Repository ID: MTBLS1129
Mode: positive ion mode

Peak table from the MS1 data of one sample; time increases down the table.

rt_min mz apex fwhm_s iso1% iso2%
0.33 782.743 1.5e4 1 - -
0.33 412.851 1.4e4 1 - -
0.33 428.824 1.4e4 1 - -
0.33 530.856 1.4e4 1 - -
0.33 766.769 1.3e4 1 - -
0.33 292.849 1.3e4 1 - -
0.33 378.904 1.2e4 2 - -
0.33 594.919 1.2e4 1 - -
0.33 326.889 1.2e4 1 - -
0.33 682.806 1.1e4 1 - -
0.33 798.716 9.7e3 1 - -
0.33 730.730 9.0e3 1 - -
0.33 598.846 8.9e3 1 - -
0.33 750.799 7.8e3 1 - -
0.33 106.950 7.5e3 2 - -
0.33 648.766 7.1e3 1 - -
0.33 464.866 6.1e3 1 - -
0.33 526.928 5.9e3 1 - -
0.33 396.876 5.8e3 2 - -
0.33 360.839 5.0e3 1 - -
0.33 376.974 3.9e3 2 - -
0.34 213.077 7.7e3 2 - -
0.34 197.101 3.6e3 2 - -
0.34 153.949 3.5e3 2 - -
0.34 525.841 2.9e3 1 - -
0.34 212.853 2.3e4 1 - -
0.34 196.879 2.2e4 2 - -
0.34 203.933 1.1e4 2 - -
0.34 276.001 1.0e4 2 - -
0.34 214.850 3.9e3 1 - -
0.35 364.909 1.4e4 1 - -
0.35 459.044 1.3e4 1 - -
0.35 180.904 8.8e3 2 - -
0.35 537.201 8.2e3 1 - -
0.35 217.940 5.4e3 2 - -
0.35 164.928 2.9e3 2 - -
0.35 221.020 2.2e4 2 - -
0.35 399.147 1.4e4 2 - -
0.35 169.987 1.3e4 2 - -
0.35 158.093 1.3e4 1 - -
0.35 369.032 1.2e4 2 - -
0.35 110.071 1.2e4 2 - -
0.35 443.068 1.1e4 2 - -
0.35 162.956 7.9e3 2 - -
0.35 353.056 7.3e3 2 - -
0.35 137.071 6.6e3 2 - -
0.35 385.003 6.2e3 1 - -
0.35 321.896 6.2e3 2 - -
0.35 189.136 3.9e3 1 - -
0.35 452.923 3.7e3 1 - -
0.35 263.015 2.9e3 2 - -
0.35 192.026 2.7e3 3 - -
0.36 254.021 1.9e4 1 - -
0.36 348.935 1.9e4 2 10 21
0.36 332.959 1.7e4 1 - -
0.36 441.181 1.6e4 1 - -
0.36 291.133 1.6e4 2 - -
0.36 124.999 1.2e4 2 - -
0.36 241.032 1.2e4 2 - -
0.36 238.046 1.1e4 2 - -
0.36 495.936 9.4e3 1 - -
0.36 367.141 7.0e3 1 - -
0.36 479.960 6.6e3 1 - -
0.36 515.215 6.5e3 1 - -
0.36 361.211 6.3e3 2 - -
0.36 305.920 5.8e3 2 - -
0.36 316.992 5.3e3 1 - -
0.36 400.056 4.9e3 2 - -
0.36 320.978 4.6e3 3 - -
0.36 195.003 4.2e3 2 - -
0.36 430.013 3.4e3 1 - -
0.36 451.993 3.4e3 2 - -
0.36 516.034 2.9e3 1 - -
0.36 511.103 2.2e4 2 - -
0.36 381.082 2.0e4 2 13 7
0.36 283.020 1.1e4 3 - -
0.36 84.044 1.1e4 2 - -
0.36 298.995 7.7e3 2 - -
0.36 159.078 7.3e3 2 - -
0.36 416.028 5.6e3 2 - -
0.36 490.121 5.4e3 2 - -
0.36 549.057 4.7e3 2 - -
0.36 102.054 4.5e3 1 - -
0.36 533.086 3.3e3 2 - -
0.36 290.967 2.8e3 2 - -
0.37 365.107 1.9e4 3 12 -
0.37 126.022 1.6e4 2 - -
0.37 394.037 4.9e3 4 - -
0.37 344.088 4.2e3 3 - -
0.37 235.024 4.0e3 2 - -
0.37 340.021 3.8e3 3 - -
0.37 392.063 3.8e3 2 - -
0.37 315.203 3.2e3 4 - -
0.37 441.852 2.7e3 2 - -
0.37 255.065 2.7e3 2 - -
0.37 214.091 2.3e4 2 - -
0.37 370.075 1.9e4 2 - -
0.37 113.000 1.6e4 2 - -
0.37 129.066 1.4e4 2 - -
0.37 114.066 9.7e3 2 - -
0.37 262.107 3.9e3 2 - -
0.37 283.985 3.3e3 4 - -
0.37 310.115 3.1e3 2 - -
0.37 80.974 2.9e3 3 - -
0.38 274.093 2.2e4 3 10 -
0.38 287.246 2.1e4 2 - -
0.38 146.118 1.7e4 2 - -
0.38 292.108 9.3e3 2 - -
0.38 487.036 7.0e3 2 - -
0.38 451.080 3.5e3 2 - -
0.38 503.011 3.4e3 2 - -
0.38 471.063 2.9e3 2 - -
0.38 563.023 2.8e3 2 - -
0.38 264.121 1.2e4 2 - -
0.38 228.981 1.0e4 3 - -
0.38 244.082 9.8e3 3 - -
0.38 705.196 8.4e3 2 19 12
0.38 102.091 7.8e3 1 - -
0.38 369.252 4.7e3 2 25 -
0.38 308.093 4.3e3 3 - -
0.38 138.055 4.2e3 2 - -
0.38 177.007 3.3e3 8 - -
0.39 144.102 1.3e4 2 - -
0.39 324.061 1.3e4 1 - -
0.39 362.019 1.2e4 2 - -
0.39 371.063 1.1e4 1 - -
0.39 263.018 9.1e3 3 - -
0.39 343.213 8.6e3 2 - -
0.39 689.220 8.0e3 2 25 -
0.39 345.217 7.2e3 2 - -
0.39 403.089 6.6e3 2 - -
0.39 329.197 4.9e3 2 - -
0.39 363.191 4.1e3 2 - -
0.39 383.998 3.6e3 2 - -
0.39 375.226 3.4e3 2 - -
0.39 386.243 3.4e3 1 - -
0.39 409.019 3.2e3 2 - -
0.40 327.070 2.3e4 2 10 8
0.40 136.062 2.3e4 2 - -
0.40 112.050 1.7e4 2 - -
0.40 314.088 1.2e4 2 - -
0.40 330.062 1.1e4 2 11 -
0.40 346.043 1.1e4 2 - -
0.40 176.038 9.4e3 3 - -
0.40 517.269 9.4e3 1 22 -
0.40 461.277 8.0e3 1 26 -
0.40 277.103 8.0e3 2 - -
0.40 139.087 7.4e3 2 - -
0.40 170.075 7.2e3 2 - -
0.40 361.188 7.1e3 3 - -
0.40 125.072 6.6e3 1 - -
0.40 484.121 5.9e3 1 - -
0.40 188.130 5.4e3 2 - -
0.40 152.057 5.2e3 2 - -
0.40 187.110 4.8e3 2 - -
0.40 304.163 4.3e3 4 - -
0.40 542.372 4.3e3 1 - -
0.40 234.911 4.2e3 5 - -
0.40 347.032 3.8e3 2 - -
0.40 245.115 3.6e3 2 - -
0.40 88.021 3.4e3 2 - -
0.40 276.123 3.2e3 2 - -
0.40 416.251 3.2e3 1 - -
0.40 363.003 2.9e3 3 - -
0.40 385.133 2.7e3 2 - -
0.40 192.161 1.8e4 2 9 -
0.40 360.227 5.0e3 2 - -
0.40 405.212 4.7e3 2 - -
0.40 238.042 3.8e3 3 - -
0.40 174.148 3.3e3 2 - -
0.40 172.134 2.8e3 2 - -
0.40 194.050 2.8e3 3 - -
0.41 207.986 4.5e3 9 17 32
0.41 259.958 3.1e3 3 - -
0.41 223.965 4.8e3 8 - -
0.41 145.051 3.9e3 2 - -
0.41 131.930 2.7e3 9 - -
0.42 203.054 1.3e4 5 - -
0.42 193.931 8.4e3 9 - -
0.42 136.932 2.3e4 9 - -
0.42 270.955 9.8e3 6 - -
0.42 161.981 8.3e3 8 - -
0.42 316.999 4.4e3 6 - -
0.42 191.975 2.7e3 4 - -
0.43 130.527 2.7e3 11 - -
0.43 204.998 7.0e3 8 - -
0.43 218.154 4.8e3 7 - -
0.44 265.026 7.0e3 5 - -
0.44 139.531 2.7e3 9 - -
0.45 179.991 4.6e3 8 - -
0.45 265.023 6.7e3 4 - -
0.45 113.035 3.9e3 3 - -
0.46 195.970 1.9e4 10 - -
0.47 236.999 3.2e3 6 - -
0.47 172.977 5.4e3 5 - -
0.47 247.044 4.7e3 3 - -
0.47 307.001 3.0e3 5 - -
0.48 236.073 1.2e4 7 - -
0.48 167.014 4.5e3 6 - -
0.49 123.040 4.5e3 6 - -
0.49 203.224 4.5e3 8 - -
0.49 646.045 6.1e3 5 - -
0.51 214.918 5.9e3 6 - -
0.51 112.007 3.8e3 5 - -
0.51 160.988 3.0e3 4 - -
0.51 138.054 2.8e3 3 - -
0.52 128.951 1.3e4 8 - -
0.52 159.969 4.6e3 5 - -
0.52 88.953 2.1e4 2 - -
0.52 141.002 1.8e4 2 - -
0.52 205.100 1.3e4 2 - -
0.52 77.039 1.1e4 2 - -
0.52 88.022 6.9e3 1 - -
0.52 151.036 6.0e3 5 - -
0.52 199.189 3.4e3 10 - -
0.53 136.062 1.3e4 2 - -
0.53 160.133 5.3e3 2 - -
0.53 182.986 3.6e3 6 - -
0.53 202.039 4.2e3 2 - -
0.54 280.092 1.5e4 2 - -
0.54 196.987 8.0e3 3 - -
0.54 263.008 3.8e3 2 - -
0.54 210.018 3.1e3 1 - -
0.54 145.049 3.0e3 3 - -
0.54 112.050 2.3e4 2 - -
0.54 258.110 1.7e4 4 - -
0.54 361.182 6.6e3 2 - -
0.54 371.112 5.6e3 1 - -
0.54 346.037 5.2e3 2 - -
0.54 259.134 5.1e3 2 - -
0.54 362.008 4.5e3 4 - -
0.54 266.073 4.5e3 1 - -
0.54 368.988 4.4e3 2 - -
0.54 484.117 3.7e3 1 - -
0.54 254.001 3.6e3 3 - -
0.54 161.011 3.4e3 3 - -
0.55 188.023 2.2e4 3 - -
0.55 192.159 1.8e4 2 - -
0.55 228.081 1.3e4 2 - -
0.55 324.058 1.0e4 2 - -
0.55 247.044 5.8e3 3 - -
0.55 125.071 4.0e3 3 - -
0.55 364.063 3.9e3 2 - -
0.55 596.169 3.1e3 2 51 -
0.55 110.974 2.0e4 3 - -
0.55 136.023 1.5e4 2 - -
0.55 309.047 1.5e4 2 9 -
0.55 119.018 1.2e4 2 - -
0.55 139.086 1.1e4 1 - -
0.55 98.983 7.9e3 4 - -
0.55 233.981 6.8e3 1 - -
0.55 154.033 6.8e3 3 - -
0.55 173.013 5.5e3 2 - -
0.55 244.971 5.2e3 3 - -
0.55 260.043 5.1e3 2 - -
0.55 316.989 4.8e3 3 - -
0.55 191.982 4.1e3 3 - -
0.55 249.046 3.6e3 3 - -
0.55 146.996 3.1e3 2 - -
0.55 185.026 3.0e3 4 - -
0.55 293.070 3.0e3 2 - -
0.55 353.014 2.7e3 2 - -
0.56 278.054 8.4e3 2 - -
0.56 206.033 4.1e3 3 - -
0.56 297.014 4.0e3 2 - -
0.56 377.026 3.6e3 2 - -
0.56 252.988 3.5e3 2 - -
0.56 180.543 3.2e3 3 - -
0.56 315.022 3.2e3 2 - -
0.56 211.037 3.0e3 2 - -
0.56 223.008 2.7e3 6 - -
0.56 346.995 1.5e4 3 - -
0.56 365.006 4.6e3 3 - -
0.56 183.006 4.0e3 3 - -
0.56 167.509 3.8e3 3 - -
0.56 459.009 3.6e3 3 - -
0.56 354.939 3.5e3 3 - -
0.57 261.057 2.0e4 3 - -
0.57 302.967 7.8e3 4 - -
0.57 393.002 5.9e3 3 - -
0.57 158.504 4.9e3 3 - -
0.57 174.001 3.8e3 3 - -
0.57 96.044 6.8e3 2 - -
0.58 265.023 1.8e4 4 - -
0.59 324.043 4.9e3 2 16 -
0.59 308.089 7.9e3 3 13 -
0.59 300.005 3.3e3 2 - -
0.60 110.034 2.0e4 2 - -
0.60 272.967 1.6e4 3 - -
0.60 193.003 1.5e4 4 - -
0.60 295.064 6.8e3 3 - -
0.60 311.029 6.3e3 2 16 -
0.60 94.040 2.7e3 3 - -
0.60 205.020 1.4e4 3 - -
0.60 237.989 1.3e4 3 - -
0.60 357.035 9.8e3 2 18 -
0.60 374.025 8.7e3 2 15 -
0.60 409.000 7.9e3 3 12 -
0.60 117.518 7.2e3 3 - -
0.60 156.019 5.7e3 2 19 -
0.60 108.513 5.5e3 3 - -
0.60 120.019 4.9e3 3 - -
0.60 239.006 4.4e3 3 - -
0.60 216.017 2.9e3 3 - -
0.60 88.000 2.7e3 3 - -
0.61 236.970 5.6e3 2 - -
0.61 499.024 3.8e3 3 - -
0.61 258.943 4.5e3 6 13 -
0.62 203.222 2.9e3 7 - -
0.63 347.021 5.3e3 4 - -
0.63 422.027 2.9e3 5 - -
0.63 404.014 5.6e3 4 - -
0.63 213.014 3.2e3 3 - -
0.63 422.022 3.0e3 3 - -
0.64 229.152 5.3e3 4 14 -
0.65 218.980 4.4e3 4 - -
0.66 273.955 3.0e3 4 - -
0.67 282.119 1.3e4 3 - -
0.67 150.077 4.3e3 3 - -
0.67 405.207 5.4e3 4 19 -
0.68 130.050 2.3e4 4 - -
0.68 136.014 1.9e4 3 - -
0.68 232.013 8.0e3 4 - -
0.68 273.038 6.4e3 3 - -
0.68 280.092 5.3e3 4 - -
0.68 255.006 5.1e3 8 - -
0.68 278.020 5.0e3 4 - -
0.68 158.154 4.9e3 3 13 -
0.68 221.014 4.7e3 2 - -
0.68 202.515 3.6e3 6 - -
0.68 269.526 3.6e3 2 28 -
0.68 84.044 3.4e3 4 - -
0.68 229.973 3.4e3 3 - -
0.68 125.516 3.2e3 4 - -
0.69 223.029 4.7e3 4 23 -
0.69 167.995 4.2e3 4 - -
0.69 198.024 3.8e3 3 - -
0.69 209.021 3.4e3 3 - -
0.69 334.113 3.3e3 4 - -
0.69 320.027 3.3e3 3 - -
0.69 257.063 2.7e3 4 - -
0.70 241.153 5.2e3 3 - -
0.71 202.518 2.7e3 3 - -
0.73 227.066 4.3e3 3 - -
0.74 218.980 4.2e3 8 - -
0.74 182.984 3.2e3 14 - -
0.74 249.152 4.1e3 7 - -
0.74 347.028 2.9e3 5 - -
0.75 255.942 4.6e3 14 - -
0.75 174.147 2.7e3 7 - -
0.77 203.033 4.6e3 10 - -
0.77 112.006 3.6e3 48 - -
0.80 206.047 8.9e3 6 9 -
0.82 181.024 5.3e3 4 - -
0.83 203.007 9.8e3 4 - -
0.83 364.064 5.7e3 8 - -
0.83 118.122 4.9e3 15 - -
0.84 264.048 9.7e3 4 - -
0.84 346.018 8.3e3 6 - -
0.84 412.979 4.8e3 7 - -
0.84 180.539 4.6e3 6 - -
0.84 213.510 3.3e3 7 - -
0.84 171.534 2.3e4 6 13 -
0.84 162.529 1.5e4 6 12 -
0.84 313.051 1.4e4 5 22 16
0.84 347.036 7.8e3 6 - -
0.84 380.995 7.1e3 6 - -
0.84 192.007 7.0e3 6 - -
0.84 210.018 6.2e3 6 - -
0.84 196.987 6.1e3 6 - -
0.84 399.002 2.7e3 6 - -
0.85 405.058 4.8e3 3 27 -
0.85 573.096 3.4e3 4 28 -
0.85 251.081 2.8e3 5 - -
0.85 283.024 7.3e3 6 - -
0.85 401.050 3.1e3 3 - -
0.85 251.084 2.9e3 4 - -
0.86 464.097 4.3e3 3 18 -
0.86 280.092 8.3e3 8 - -
0.86 183.082 7.3e3 4 - -
0.86 301.075 2.8e3 12 - -
0.87 91.054 1.3e4 4 7 -
0.87 204.060 4.2e3 4 - -
0.87 95.049 1.6e4 5 6 -
0.87 266.033 1.5e4 4 - -
0.87 121.064 3.7e3 4 - -
0.88 317.996 3.8e3 5 - -
0.88 220.023 4.3e3 7 - -
0.90 236.995 3.2e3 4 - -
0.91 344.055 6.4e3 6 - -
0.92 189.007 9.4e3 3 - -
0.92 322.075 6.8e3 5 - -
0.92 360.023 5.4e3 6 13 -
0.92 189.520 4.5e3 5 - -
0.93 132.101 1.0e4 3 - -
0.93 86.096 8.3e3 3 7 -
0.93 180.515 3.9e3 5 - -
0.94 205.063 4.9e3 4 - -
0.95 248.149 1.3e4 7 12 -
0.95 195.962 4.7e3 7 - -
